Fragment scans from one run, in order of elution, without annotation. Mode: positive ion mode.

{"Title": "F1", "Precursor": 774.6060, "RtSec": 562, "ms2": [[120.0693, 256], [137.8407, 282], [183.1209, 416], [184.0755, 826], [185.0705, 243], [186.0899, 243], [226.9505, 999], [306.9018, 384], [352.9753, 263], [365.9167, 250], [385.2224, 294], [389.2523, 416], [393.2992, 282], [402.1219, 269], [430.9107, 320], [432.9208, 442], [436.8844, 250], [445.1848, 442], [468.2994, 346], [488.8567, 333], [535.2805, 391], [544.8541, 288], [548.7679, 346], [572.9928, 365], [641.3005, 250], [695.3896, 314], [707.3909, 256], [771.6068, 294]]}

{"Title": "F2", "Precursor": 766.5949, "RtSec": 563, "ms2": [[124.9974, 70], [158.9628, 69], [184.0739, 999], [185.0700, 53], [200.9490, 80], [203.1017, 60], [217.9446, 49], [226.9536, 236], [227.9553, 64], [266.1395, 52], [280.8835, 54], [291.8723, 57], [309.0466, 85], [349.2020, 50], [354.8852, 59], [359.9080, 50], [365.1638, 77], [369.8871, 65], [377.2609, 50], [380.1772, 98], [393.2956, 283], [394.3006, 177], [395.2829, 74], [396.3033, 66], [430.3083, 59], [430.9223, 173], [482.3622, 81], [540.8624, 76]]}

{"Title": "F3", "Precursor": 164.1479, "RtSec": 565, "ms2": [[65.0506, 61], [91.0529, 56], [106.0622, 59], [107.0668, 22], [115.0502, 63], [118.0582, 70], [119.0768, 54], [120.0814, 132], [121.0832, 93], [123.1019, 67], [124.0843, 66], [132.0815, 46], [134.0961, 661], [134.1273, 21], [135.1033, 999], [136.1071, 144], [136.1354, 22], [137.1427, 32], [142.1211, 30], [145.0664, 54], [146.0990, 37], [147.0969, 85], [148.1131, 323], [149.1190, 419], [149.9586, 46], [150.1210, 125], [162.1256, 110], [164.1441, 345]]}

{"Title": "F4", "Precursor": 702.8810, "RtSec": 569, "ms2": [[137.0913, 141], [158.9628, 213], [158.9908, 115], [216.9225, 138], [226.9489, 999], [249.1525, 171], [250.8738, 151], [265.9696, 208], [294.9337, 233], [297.1101, 105], [331.1936, 105], [343.1539, 95], [362.9175, 201], [362.9598, 196], [388.8037, 90], [393.2902, 141], [414.2635, 95], [430.9095, 264], [463.3542, 95], [498.8238, 90], [532.8414, 115], [550.7963, 118], [583.4668, 133], [641.3795, 138], [644.4855, 183], [646.6320, 146], [700.3718, 93], [700.4930, 115]]}

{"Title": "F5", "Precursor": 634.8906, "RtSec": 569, "ms2": [[150.1261, 345], [158.9635, 238], [173.1263, 124], [200.9510, 62], [201.1655, 122], [205.0426, 72], [226.9507, 999], [227.9514, 89], [243.9309, 97], [252.8573, 93], [263.1146, 81], [269.3035, 157], [294.8628, 116], [294.9383, 103], [334.1992, 89], [362.9128, 199], [393.2881, 79], [490.3129, 85], [493.2213, 77], [498.9527, 72], [507.2690, 101], [519.3836, 91], [546.4565, 122], [573.4439, 62], [590.3807, 62], [591.4064, 62], [618.4636, 68], [633.1337, 89]]}

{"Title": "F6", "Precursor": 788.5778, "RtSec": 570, "ms2": [[146.9753, 145], [175.0330, 170], [181.0824, 170], [184.0726, 999], [216.9259, 164], [241.1111, 195], [244.9707, 189], [294.9250, 161], [307.2190, 180], [310.9258, 539], [311.9322, 300], [379.9166, 422], [416.8649, 148], [418.3534, 183], [429.2760, 148], [430.9156, 252], [447.9008, 265], [455.2387, 195], [468.1958, 170], [516.8171, 158], [532.8334, 154], [549.0754, 170], [560.8618, 161], [605.4921, 192], [729.4797, 290], [730.4990, 252], [731.5611, 151], [774.5654, 148]]}

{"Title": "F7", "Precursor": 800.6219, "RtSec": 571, "ms2": [[158.9636, 971], [175.9505, 407], [184.0779, 518], [200.9509, 722], [226.9509, 999], [264.9326, 416], [265.9540, 444], [268.9613, 555], [336.9233, 416], [392.8729, 444], [396.8830, 546], [401.9542, 583], [407.1660, 518], [421.9065, 426], [429.3957, 481], [430.2126, 444], [432.2087, 490], [439.8593, 444], [491.4164, 481], [507.8261, 416], [524.8472, 407], [555.7972, 435], [561.0740, 435], [571.7356, 426], [684.8390, 398], [738.4874, 481], [796.3457, 416], [797.5692, 444]]}

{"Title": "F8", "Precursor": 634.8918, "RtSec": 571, "ms2": [[104.9441, 96], [133.0899, 114], [147.1136, 166], [158.9641, 441], [159.9663, 108], [173.1320, 174], [181.1199, 119], [200.9487, 93], [226.9489, 999], [227.9526, 101], [238.8728, 154], [270.9822, 164], [293.1755, 139], [294.9420, 91], [300.8928, 111], [335.1794, 129], [336.9744, 106], [363.3362, 146], [370.8516, 131], [376.3563, 114], [394.3022, 119], [434.1804, 156], [490.2259, 126], [498.8250, 174], [524.8108, 103], [536.4800, 93], [550.3120, 81], [633.1517, 96]]}

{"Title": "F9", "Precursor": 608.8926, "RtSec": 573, "ms2": [[146.9831, 87], [158.9635, 124], [200.9500, 999], [202.9537, 89], [205.1626, 89], [226.9493, 106], [249.1592, 178], [261.1656, 152], [269.9445, 176], [270.8772, 109], [274.2482, 91], [294.9328, 111], [311.9319, 145], [320.8738, 111], [336.9256, 228], [342.9111, 102], [356.8516, 117], [367.2117, 100], [393.2948, 111], [403.2197, 98], [442.7982, 106], [447.2652, 93], [471.4135, 113], [481.2340, 104], [483.3800, 102], [543.2659, 93], [588.3862, 102], [606.8736, 100]]}

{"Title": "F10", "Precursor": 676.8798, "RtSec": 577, "ms2": [[133.9819, 121], [188.9838, 121], [199.8776, 134], [200.9516, 999], [250.8738, 136], [250.9243, 124], [252.8763, 273], [253.0694, 126], [267.0450, 121], [268.9477, 156], [310.9270, 134], [320.8734, 126], [335.8531, 121], [336.9261, 414], [336.9774, 154], [337.9262, 171], [392.3475, 136], [393.2917, 149], [395.7332, 124], [404.9103, 149], [431.2732, 139], [461.3088, 129], [505.3613, 154], [541.9763, 136], [559.3723, 174], [641.4400, 134], [673.3790, 129], [675.3552, 129]]}

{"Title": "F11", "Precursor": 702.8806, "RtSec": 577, "ms2": [[107.9664, 176], [158.9696, 150], [166.9218, 148], [195.0980, 150], [200.9498, 122], [223.0860, 148], [226.9521, 999], [235.2046, 85], [292.9228, 122], [294.9393, 290], [335.1021, 85], [336.9298, 125], [342.0341, 176], [362.9227, 196], [364.9000, 125], [364.9304, 133], [370.8738, 105], [393.2856, 167], [421.9178, 136], [445.3348, 88], [472.8745, 128], [524.8051, 94], [596.7908, 108], [633.4057, 136], [638.8368, 88], [643.4678, 179], [666.4220, 122], [700.8724, 105]]}

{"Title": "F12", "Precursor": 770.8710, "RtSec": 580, "ms2": [[117.0678, 139], [158.9618, 243], [184.0736, 880], [185.0758, 146], [186.2282, 143], [226.9501, 999], [227.9561, 112], [242.9191, 126], [294.9387, 267], [296.8602, 126], [299.1242, 158], [302.9744, 146], [326.9053, 114], [362.9257, 226], [395.9000, 126], [405.2564, 117], [413.2629, 197], [422.8878, 156], [430.9081, 204], [524.3135, 151], [566.3279, 114], [566.8869, 124], [570.7791, 141], [583.9053, 136], [598.5238, 119], [648.0558, 136], [734.9775, 122], [768.5748, 160]]}

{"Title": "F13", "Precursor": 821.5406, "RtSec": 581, "ms2": [[146.9763, 703], [184.0731, 459], [216.9322, 438], [226.9559, 958], [294.9406, 612], [318.1427, 479], [321.3955, 438], [327.9254, 469], [336.9284, 673], [349.2728, 479], [362.9198, 540], [378.9164, 530], [394.8802, 510], [404.9149, 540], [411.1804, 428], [430.9114, 469], [454.9553, 612], [519.2957, 489], [520.2853, 591], [543.3000, 428], [549.0440, 510], [582.3835, 489], [654.4366, 510], [676.5443, 601], [759.5309, 438], [763.5079, 999], [776.8176, 459], [819.5930, 459]]}

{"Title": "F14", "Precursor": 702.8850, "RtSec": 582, "ms2": [[135.0027, 103], [158.9629, 323], [159.9642, 96], [162.9405, 128], [226.9510, 999], [227.1816, 94], [227.9552, 117], [294.8790, 131], [294.9409, 197], [309.1657, 119], [323.1711, 103], [349.2802, 128], [362.8540, 101], [362.9167, 222], [364.9314, 144], [416.8862, 121], [428.8577, 103], [430.8495, 108], [432.8595, 115], [434.9032, 110], [456.9994, 110], [466.5447, 112], [495.9011, 121], [515.2496, 96], [558.7300, 108], [572.9319, 110], [598.4379, 135], [619.7836, 103]]}

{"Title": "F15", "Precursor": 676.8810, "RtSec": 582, "ms2": [[132.9869, 194], [158.9639, 187], [165.2094, 159], [200.9531, 999], [226.9537, 229], [243.9413, 171], [265.9611, 190], [270.9828, 233], [299.0150, 171], [303.0792, 206], [306.8884, 229], [335.1692, 163], [336.9280, 194], [337.9294, 280], [345.8779, 159], [388.8447, 218], [393.2873, 163], [402.1306, 171], [430.9073, 167], [466.5275, 179], [471.3371, 179], [471.9249, 229], [473.8464, 288], [554.4996, 167], [609.2735, 214], [613.8276, 190], [673.4645, 241], [674.5309, 163]]}

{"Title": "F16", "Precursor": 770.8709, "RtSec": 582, "ms2": [[158.9635, 208], [160.9675, 115], [174.9413, 160], [184.0717, 999], [185.1033, 125], [216.9146, 120], [226.9506, 606], [294.9511, 138], [295.9463, 153], [327.9182, 158], [342.8605, 128], [352.9048, 130], [362.9236, 300], [393.2880, 125], [403.1729, 153], [421.0535, 133], [425.3851, 115], [430.9020, 115], [441.3307, 120], [459.3552, 123], [466.5318, 128], [496.3001, 115], [498.8951, 133], [520.2126, 120], [525.8017, 193], [544.4324, 120], [597.8538, 133], [768.6244, 118]]}

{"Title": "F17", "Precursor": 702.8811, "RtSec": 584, "ms2": [[158.9640, 149], [163.0692, 137], [200.9536, 128], [211.0561, 146], [218.9199, 140], [226.9507, 999], [227.9573, 204], [228.9588, 154], [235.9129, 131], [283.1110, 166], [294.9383, 227], [310.8423, 128], [320.8640, 157], [322.7329, 163], [362.8532, 160], [362.9307, 282], [363.9326, 146], [404.9009, 131], [415.2113, 157], [429.4023, 154], [430.8552, 134], [430.9078, 285], [444.3393, 140], [454.9442, 128], [491.9088, 143], [565.4172, 151], [639.3993, 163], [699.6021, 186]]}

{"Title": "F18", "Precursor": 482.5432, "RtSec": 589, "ms2": [[129.9881, 226], [150.9329, 270], [162.9406, 383], [199.0912, 345], [200.2132, 459], [207.1289, 232], [226.2507, 245], [226.9467, 339], [237.1077, 320], [253.1019, 339], [254.2854, 402], [255.2886, 371], [286.3077, 245], [302.8364, 320], [335.1324, 314], [345.1968, 396], [346.3107, 276], [376.2524, 258], [441.3135, 239], [442.3049, 402], [464.5190, 999], [465.5078, 308], [469.4417, 283], [478.4840, 176], [480.2400, 333], [480.2705, 352], [480.5480, 270], [480.8900, 201]]}

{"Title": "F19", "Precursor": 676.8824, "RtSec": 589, "ms2": [[158.9647, 161], [200.9518, 999], [226.9500, 185], [235.0955, 101], [243.9364, 101], [265.9622, 124], [268.9468, 103], [270.9787, 132], [275.9222, 103], [307.1078, 93], [329.8054, 95], [336.9272, 358], [337.9236, 111], [362.9330, 103], [378.9157, 107], [379.2928, 93], [380.9302, 134], [395.2437, 93], [404.9161, 222], [419.9144, 91], [449.0651, 103], [451.2988, 122], [457.3394, 101], [466.5485, 113], [478.7670, 101], [523.9227, 101], [602.4166, 109], [674.4837, 109]]}

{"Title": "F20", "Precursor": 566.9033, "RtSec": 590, "ms2": [[90.9747, 185], [135.0466, 122], [137.0545, 115], [150.1272, 107], [158.9646, 899], [159.9626, 117], [165.0558, 117], [167.0768, 95], [173.0825, 102], [191.1823, 95], [216.9175, 100], [226.9526, 999], [236.1343, 178], [243.1368, 112], [279.0785, 173], [283.2599, 107], [293.0193, 117], [293.1317, 107], [294.8618, 95], [298.9253, 102], [364.9622, 115], [394.3068, 110], [403.2886, 129], [415.2176, 122], [549.3422, 95], [564.4884, 97], [565.3351, 141], [565.3665, 127]]}

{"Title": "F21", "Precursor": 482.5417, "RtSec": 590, "ms2": [[107.9648, 671], [140.9613, 443], [150.1272, 355], [175.9535, 302], [183.0699, 295], [226.2488, 791], [240.2748, 295], [242.2842, 369], [252.2669, 315], [255.1229, 268], [255.2883, 295], [258.2785, 765], [282.3128, 268], [311.1634, 268], [339.1815, 342], [339.2878, 329], [365.1866, 268], [373.1746, 268], [394.2001, 295], [419.3113, 302], [439.1258, 295], [441.2979, 295], [442.2843, 355], [446.2231, 322], [464.5162, 302], [465.5220, 329], [480.5476, 999], [480.8030, 409]]}

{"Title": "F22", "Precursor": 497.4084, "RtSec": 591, "ms2": [[90.9733, 136], [158.9636, 999], [158.9988, 154], [159.9689, 124], [178.9863, 136], [189.0171, 157], [225.9343, 163], [226.9487, 549], [229.9637, 142], [230.9244, 136], [270.9791, 154], [274.7135, 178], [281.1233, 142], [294.9400, 142], [355.2336, 160], [364.2169, 118], [366.9262, 121], [371.2313, 148], [392.8297, 133], [395.3898, 121], [419.2415, 127], [429.2433, 115], [435.2304, 157], [437.1756, 139], [437.2089, 139], [455.3150, 260], [456.3267, 172], [487.6649, 281]]}

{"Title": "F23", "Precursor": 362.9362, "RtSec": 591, "ms2": [[90.9760, 141], [121.0855, 102], [158.9630, 999], [159.9664, 116], [177.1167, 90], [179.1434, 77], [226.9507, 375], [228.0212, 33], [230.0663, 100], [232.0599, 61], [237.1106, 108], [240.0586, 110], [248.9962, 65], [253.1429, 86], [260.1217, 98], [274.0080, 33], [279.1513, 96], [294.9469, 51], [295.0768, 92], [305.1402, 106], [319.2116, 77], [346.2105, 61], [360.3154, 116], [361.1480, 124], [361.2537, 84]]}

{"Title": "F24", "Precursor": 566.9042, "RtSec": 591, "ms2": [[129.9835, 69], [158.8081, 54], [158.9648, 448], [159.9563, 54], [165.0914, 79], [189.0472, 57], [193.0911, 66], [197.1107, 76], [200.9459, 61], [216.9231, 60], [226.9513, 999], [227.9521, 58], [238.1046, 60], [283.2060, 70], [294.9519, 82], [303.1202, 54], [325.0086, 60], [345.1522, 79], [362.9116, 70], [386.2778, 63], [425.2079, 70], [454.1060, 67], [462.2039, 64], [463.1328, 60], [497.3864, 51], [498.4047, 137], [564.3600, 55], [565.3533, 86]]}

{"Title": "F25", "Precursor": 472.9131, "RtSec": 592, "ms2": [[132.9936, 182], [149.0997, 323], [175.1516, 229], [177.1141, 151], [197.9750, 161], [200.8634, 161], [200.9511, 999], [201.9543, 212], [205.0859, 185], [218.8178, 131], [226.9526, 188], [265.9606, 145], [270.8677, 172], [270.9823, 135], [286.9088, 141], [321.3129, 205], [336.9088, 131], [336.9417, 185], [337.9434, 172], [362.3276, 155], [378.9167, 135], [403.2681, 128], [426.8099, 202], [427.1965, 145], [470.3086, 168], [470.5071, 131], [471.2541, 135], [471.3287, 158]]}

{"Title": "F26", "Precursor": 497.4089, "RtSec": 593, "ms2": [[129.9858, 181], [144.9876, 192], [151.1114, 160], [158.9628, 814], [159.9715, 164], [160.9699, 167], [174.8779, 174], [193.0165, 135], [221.0522, 157], [226.9481, 999], [254.2874, 185], [268.0322, 171], [292.9782, 213], [294.9265, 164], [307.2298, 160], [309.1269, 210], [330.9014, 192], [369.1562, 128], [369.1982, 110], [426.8020, 110], [427.2338, 114], [437.2050, 185], [455.3157, 153], [494.3020, 107], [494.5728, 139], [495.3180, 231], [495.3822, 174], [495.5550, 167]]}

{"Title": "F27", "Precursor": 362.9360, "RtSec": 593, "ms2": [[90.9804, 181], [104.9707, 263], [150.1295, 206], [158.9638, 999], [184.9840, 169], [188.1454, 144], [205.1858, 127], [226.9462, 193], [227.2076, 140], [227.9432, 156], [230.0612, 74], [231.0576, 173], [240.0526, 169], [241.0527, 230], [248.1899, 271], [290.2255, 214], [295.0975, 210], [305.1543, 242], [340.3993, 255], [344.2324, 185], [346.1959, 66], [361.3666, 181]]}

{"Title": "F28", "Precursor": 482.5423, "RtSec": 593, "ms2": [[129.9904, 518], [134.9979, 407], [158.9637, 315], [179.0716, 379], [191.0639, 610], [215.2469, 546], [230.2415, 333], [240.2654, 398], [249.1439, 342], [254.2853, 749], [255.2920, 675], [256.2871, 509], [258.1804, 435], [258.2699, 546], [264.8681, 389], [269.1216, 546], [282.3122, 472], [283.3087, 638], [286.3035, 638], [297.3342, 342], [325.1128, 416], [352.9606, 425], [414.1717, 425], [415.2701, 361], [439.3758, 351], [442.3091, 537], [464.5153, 814], [480.5515, 999]]}

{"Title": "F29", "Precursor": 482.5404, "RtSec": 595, "ms2": [[111.1162, 159], [125.1308, 252], [128.9554, 315], [158.9637, 168], [197.0716, 239], [200.9488, 164], [219.0947, 227], [251.1205, 197], [253.1018, 155], [254.2852, 458], [258.2769, 214], [259.3039, 197], [265.0656, 151], [282.3047, 214], [311.1350, 168], [325.1558, 155], [328.8121, 197], [339.1849, 252], [339.3719, 252], [345.9736, 151], [361.8736, 155], [397.2600, 147], [439.3715, 306], [441.2841, 181], [464.5139, 159], [465.5179, 185], [480.4078, 185], [480.5476, 999]]}

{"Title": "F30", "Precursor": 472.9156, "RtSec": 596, "ms2": [[132.9867, 118], [135.0020, 221], [138.0651, 180], [158.9627, 227], [172.1123, 193], [200.9505, 999], [216.9173, 115], [226.9514, 283], [230.1751, 165], [255.9340, 177], [268.9616, 115], [269.8665, 115], [270.8678, 143], [270.9759, 140], [325.0446, 134], [335.1542, 112], [336.9262, 215], [337.1720, 143], [338.0277, 134], [360.0738, 171], [376.8703, 137], [381.7735, 131], [407.2788, 106], [417.3328, 100], [429.2771, 159], [470.3562, 112], [471.3315, 103], [471.3651, 212]]}

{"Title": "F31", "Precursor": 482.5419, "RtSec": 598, "ms2": [[123.0400, 105], [129.0478, 135], [148.9366, 127], [156.1132, 138], [172.1158, 135], [194.0487, 162], [219.0588, 124], [226.2507, 270], [240.2617, 88], [254.2797, 429], [255.2888, 118], [320.8629, 129], [324.3588, 113], [329.1759, 140], [344.1354, 105], [374.1620, 118], [393.2431, 121], [397.1758, 113], [405.1518, 171], [409.2199, 91], [413.2274, 132], [414.2232, 157], [421.1499, 146], [421.1989, 127], [464.5114, 149], [465.5160, 162], [466.0659, 121], [480.5458, 999]]}

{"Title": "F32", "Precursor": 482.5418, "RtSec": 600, "ms2": [[97.0746, 144], [138.9644, 135], [200.9430, 97], [226.2535, 167], [227.2554, 206], [230.2503, 162], [232.9246, 141], [240.0523, 159], [242.2807, 103], [243.2140, 162], [254.2784, 262], [255.2899, 159], [257.2695, 147], [258.2790, 147], [265.1140, 126], [268.2861, 115], [278.0882, 132], [282.3190, 115], [286.3056, 156], [295.1484, 156], [299.1176, 112], [350.1988, 138], [433.4467, 118], [441.3047, 103], [464.3325, 135], [464.5198, 153], [465.5341, 165], [480.5437, 999]]}

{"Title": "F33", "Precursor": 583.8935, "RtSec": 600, "ms2": [[106.9496, 159], [107.9646, 115], [175.0199, 120], [200.9486, 147], [223.0864, 147], [226.9509, 999], [243.9412, 117], [252.8705, 107], [268.8373, 169], [268.9548, 130], [294.9356, 115], [310.9488, 125], [314.0200, 110], [352.9116, 115], [372.2019, 178], [379.9177, 110], [393.3345, 110], [430.9146, 159], [447.8944, 105], [447.9308, 117], [448.9465, 127], [466.8576, 107], [484.2865, 156], [517.4595, 105], [519.0683, 171], [537.9911, 125], [581.1581, 149], [581.5948, 137]]}

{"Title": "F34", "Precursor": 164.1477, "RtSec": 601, "ms2": [[91.0512, 36], [93.0658, 33], [106.0624, 29], [107.0759, 53], [119.0595, 39], [120.0796, 310], [121.0880, 71], [131.0750, 41], [134.0961, 578], [135.0118, 27], [135.1034, 999], [135.1413, 34], [136.1068, 105], [147.1065, 38], [148.1130, 221], [149.1204, 159], [150.1225, 33]]}

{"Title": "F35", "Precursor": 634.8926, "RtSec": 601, "ms2": [[44.9653, 101], [46.0285, 69], [158.9668, 447], [159.9665, 64], [224.1134, 66], [226.9509, 999], [227.9533, 69], [228.9569, 77], [249.1188, 75], [251.1395, 83], [259.9357, 86], [265.1079, 73], [292.8931, 84], [294.8666, 69], [294.9391, 142], [301.9089, 86], [307.2752, 87], [362.2297, 87], [362.8533, 66], [362.9270, 87], [363.9172, 77], [364.9430, 73], [447.3334, 70], [501.1217, 66], [528.4834, 73], [533.4039, 83], [586.8580, 77], [610.7787, 67]]}

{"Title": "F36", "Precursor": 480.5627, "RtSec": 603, "ms2": [[107.9644, 720], [158.9622, 540], [163.1940, 360], [185.8859, 468], [200.9596, 486], [216.9196, 387], [226.2470, 982], [229.2665, 495], [246.9116, 576], [251.1167, 414], [254.2784, 999], [258.2819, 360], [259.1366, 432], [282.3018, 405], [286.3051, 369], [365.1852, 342], [371.1691, 459], [409.2923, 468], [410.2310, 351], [423.2394, 405], [435.2626, 432], [441.2830, 378], [463.2130, 423], [465.4989, 432], [465.5401, 387], [477.9734, 351], [478.2475, 378], [478.5174, 351]]}

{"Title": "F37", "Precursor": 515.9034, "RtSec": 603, "ms2": [[151.0400, 230], [158.9631, 420], [175.9555, 270], [197.9745, 186], [200.9483, 170], [200.9680, 174], [206.1271, 155], [226.9507, 999], [228.9472, 258], [242.9245, 242], [243.9423, 357], [244.9329, 166], [244.9796, 182], [264.9192, 155], [266.8663, 246], [279.1640, 170], [310.9096, 163], [312.9130, 186], [313.1454, 163], [378.9623, 254], [382.3053, 178], [401.8536, 170], [403.2032, 166], [420.8068, 254], [441.1743, 206], [511.0818, 206], [512.5226, 143], [513.3655, 321]]}

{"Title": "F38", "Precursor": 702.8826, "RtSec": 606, "ms2": [[107.9708, 86], [158.9671, 181], [200.9526, 123], [201.9571, 119], [226.9522, 999], [252.9972, 76], [260.9344, 75], [276.9246, 80], [285.9286, 76], [294.8751, 99], [294.9366, 78], [301.1311, 106], [336.9335, 168], [339.2507, 91], [362.9248, 382], [363.9326, 91], [364.9427, 121], [393.2751, 76], [414.9900, 82], [430.8198, 75], [430.9083, 112], [433.3225, 73], [438.8541, 91], [474.9466, 108], [557.5019, 73], [569.3162, 75], [603.5107, 99], [644.3229, 108]]}

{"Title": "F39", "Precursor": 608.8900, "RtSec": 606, "ms2": [[132.9859, 136], [134.9978, 93], [158.9671, 143], [181.1548, 128], [200.9506, 999], [203.0645, 145], [206.8882, 95], [217.9237, 117], [226.9541, 259], [242.9255, 100], [252.8801, 100], [253.8812, 128], [268.9386, 124], [270.9757, 219], [283.2830, 121], [294.9297, 102], [302.8985, 114], [318.8703, 102], [336.9265, 219], [337.9580, 112], [393.2893, 147], [446.3276, 112], [458.3269, 100], [480.8111, 109], [488.2584, 97], [545.2490, 133], [548.4742, 105], [550.3075, 93]]}

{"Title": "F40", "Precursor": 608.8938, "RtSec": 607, "ms2": [[136.0827, 108], [180.0670, 130], [197.9701, 114], [200.9529, 999], [201.9563, 104], [211.0954, 117], [227.9560, 134], [235.0292, 121], [258.9140, 123], [270.9801, 235], [298.9158, 97], [329.2501, 117], [336.9287, 186], [337.9204, 108], [339.1385, 104], [343.1304, 95], [354.1517, 93], [360.9064, 112], [367.9233, 110], [378.9003, 155], [412.1383, 95], [433.3947, 110], [444.3849, 101], [456.3328, 97], [471.3468, 119], [551.3840, 142], [606.4058, 97], [606.8669, 164]]}

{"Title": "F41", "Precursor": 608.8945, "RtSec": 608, "ms2": [[119.0403, 100], [129.9951, 107], [158.9640, 112], [184.8923, 102], [200.9530, 999], [226.9505, 145], [230.9219, 121], [242.9354, 126], [249.1632, 104], [252.8808, 102], [268.9539, 121], [269.8702, 157], [270.8552, 107], [272.9160, 123], [276.2763, 102], [310.9321, 119], [326.9425, 123], [336.9395, 121], [347.1970, 109], [356.9883, 100], [387.2181, 119], [404.2248, 130], [446.8839, 142], [466.0981, 102], [470.3296, 126], [473.4353, 145], [567.3486, 104], [606.3856, 109]]}

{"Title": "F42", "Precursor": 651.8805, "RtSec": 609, "ms2": [[107.9649, 179], [191.1083, 164], [198.9540, 133], [211.0893, 170], [226.9542, 999], [242.9384, 152], [243.9442, 399], [253.8755, 145], [266.8480, 164], [281.9053, 170], [311.9190, 235], [336.9315, 130], [343.0709, 136], [388.9431, 127], [394.1650, 136], [404.7492, 192], [450.2517, 148], [477.4449, 155], [488.8578, 148], [514.8886, 142], [533.4830, 158], [581.4142, 210], [582.3359, 136], [584.8792, 192], [587.8864, 152], [595.4771, 152], [648.4513, 130], [649.4420, 186]]}

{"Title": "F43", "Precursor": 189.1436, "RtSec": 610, "ms2": [[102.9512, 92], [117.0675, 104], [121.0851, 131], [123.9909, 123], [131.0630, 152], [132.0583, 102], [133.0745, 106], [133.9150, 92], [134.0960, 999], [134.1224, 135], [135.0993, 119], [135.8937, 92], [145.0924, 131], [147.0883, 77], [148.1115, 108], [149.1182, 799], [149.1502, 67], [150.1211, 117], [150.1460, 96], [156.9845, 50], [158.0936, 110], [160.1093, 75], [173.1078, 87], [174.1246, 164], [175.1168, 112], [187.1305, 139]]}

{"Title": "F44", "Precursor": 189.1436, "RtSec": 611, "ms2": [[92.0543, 40], [100.9596, 119], [121.0894, 94], [134.0948, 999], [135.0982, 141], [136.0746, 53], [142.0543, 100], [145.0947, 94], [146.0745, 89], [146.0937, 87], [148.1116, 109], [149.1179, 620], [150.1235, 94], [158.0885, 122], [158.1085, 66], [159.0985, 113], [162.1256, 104], [172.1115, 166], [173.0999, 68], [174.1260, 90], [175.1298, 164]]}

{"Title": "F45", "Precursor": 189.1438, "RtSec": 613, "ms2": [[106.0667, 98], [106.9046, 71], [107.0836, 90], [118.9643, 83], [120.0827, 67], [129.0439, 75], [130.0655, 98], [130.9568, 110], [134.0962, 999], [135.0993, 216], [136.0965, 87], [144.0762, 136], [148.1126, 79], [149.1187, 643], [150.1200, 110], [158.0920, 83], [159.0912, 171], [160.1111, 136], [161.1173, 124], [171.1089, 81], [172.1204, 102], [187.1207, 83]]}

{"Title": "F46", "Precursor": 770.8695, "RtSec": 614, "ms2": [[150.1280, 142], [158.9697, 151], [184.0696, 263], [185.0724, 125], [196.1008, 136], [226.9534, 999], [227.9554, 162], [228.9511, 112], [294.9381, 199], [296.9331, 114], [336.9232, 147], [352.8974, 120], [362.9284, 491], [363.0032, 127], [363.7809, 96], [364.9281, 114], [399.2026, 103], [415.2097, 96], [426.8394, 140], [430.9120, 223], [431.9077, 101], [437.1972, 114], [487.3098, 110], [498.8992, 114], [557.8647, 136], [573.8659, 123], [586.8538, 112], [768.5884, 103]]}

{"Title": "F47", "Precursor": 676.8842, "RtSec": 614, "ms2": [[139.1478, 112], [158.9655, 281], [200.9522, 999], [202.9600, 145], [204.0900, 166], [226.9515, 263], [265.9578, 133], [268.9408, 257], [270.9772, 227], [288.2289, 133], [294.9386, 160], [298.9151, 127], [319.8952, 160], [336.9243, 336], [337.9330, 160], [345.1158, 197], [384.2199, 130], [404.9095, 430], [407.2271, 148], [436.8810, 121], [503.1692, 151], [541.1867, 124], [554.4949, 173], [571.4513, 151], [611.5173, 124], [642.4210, 142], [662.4645, 127], [675.2910, 121]]}

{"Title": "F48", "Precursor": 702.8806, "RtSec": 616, "ms2": [[121.0744, 93], [134.9976, 91], [158.9641, 320], [200.9512, 203], [226.9510, 999], [227.9541, 105], [293.9253, 114], [294.9351, 513], [295.1447, 105], [295.9384, 83], [362.9269, 350], [363.2105, 105], [363.9353, 201], [373.2158, 105], [411.8422, 99], [412.8555, 87], [428.3813, 116], [429.8283, 95], [430.9113, 105], [471.0936, 108], [489.2916, 108], [532.4516, 89], [582.8907, 93], [592.8163, 87], [607.4422, 97], [642.6257, 91], [700.3673, 108], [700.5938, 118]]}

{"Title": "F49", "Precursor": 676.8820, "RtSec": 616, "ms2": [[107.9727, 206], [152.0471, 160], [158.9584, 367], [200.9514, 999], [201.9795, 160], [216.9256, 167], [226.9475, 619], [265.9601, 180], [266.9835, 160], [270.9833, 177], [286.9488, 167], [294.9327, 180], [307.1559, 183], [336.9290, 570], [337.9226, 157], [338.9644, 164], [353.9550, 200], [362.9286, 154], [371.1578, 170], [373.2812, 180], [401.0963, 144], [404.9077, 183], [404.9441, 170], [428.3936, 147], [444.8146, 170], [474.9545, 147], [626.4135, 170], [674.5390, 206]]}

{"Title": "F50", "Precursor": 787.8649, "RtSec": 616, "ms2": [[158.9603, 276], [226.9501, 999], [229.2064, 182], [243.9466, 208], [244.9767, 178], [249.9073, 174], [269.1471, 166], [294.9406, 329], [311.2000, 189], [311.2749, 174], [334.9604, 170], [391.3630, 220], [395.9238, 166], [399.2252, 212], [415.9385, 189], [416.8604, 170], [431.9103, 227], [443.2336, 174], [447.9017, 371], [492.8816, 235], [498.8955, 182], [514.8784, 208], [563.1465, 193], [591.8088, 261], [608.8704, 182], [727.4644, 170], [778.5799, 193], [785.6373, 185]]}

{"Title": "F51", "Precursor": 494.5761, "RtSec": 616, "ms2": [[90.9732, 661], [135.0045, 896], [150.1292, 632], [158.9609, 690], [173.0794, 558], [177.0794, 661], [179.1111, 720], [208.8937, 661], [209.0836, 676], [239.0910, 779], [251.1894, 720], [252.8829, 896], [270.3090, 588], [271.1490, 999], [296.1439, 500], [318.7952, 867], [339.0779, 514], [357.1536, 573], [367.1696, 940], [371.1387, 661], [420.8724, 705], [429.3147, 485], [432.2123, 367], [455.3189, 397], [475.3797, 455], [489.3532, 602], [492.3073, 808], [492.5352, 602]]}

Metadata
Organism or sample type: Acropora yongei
Instrument: maXis
Method: C18 UPLC, positive ESI, maXis Q-TOF
Material: coral tissue extract
Extract: 70% methanol
Data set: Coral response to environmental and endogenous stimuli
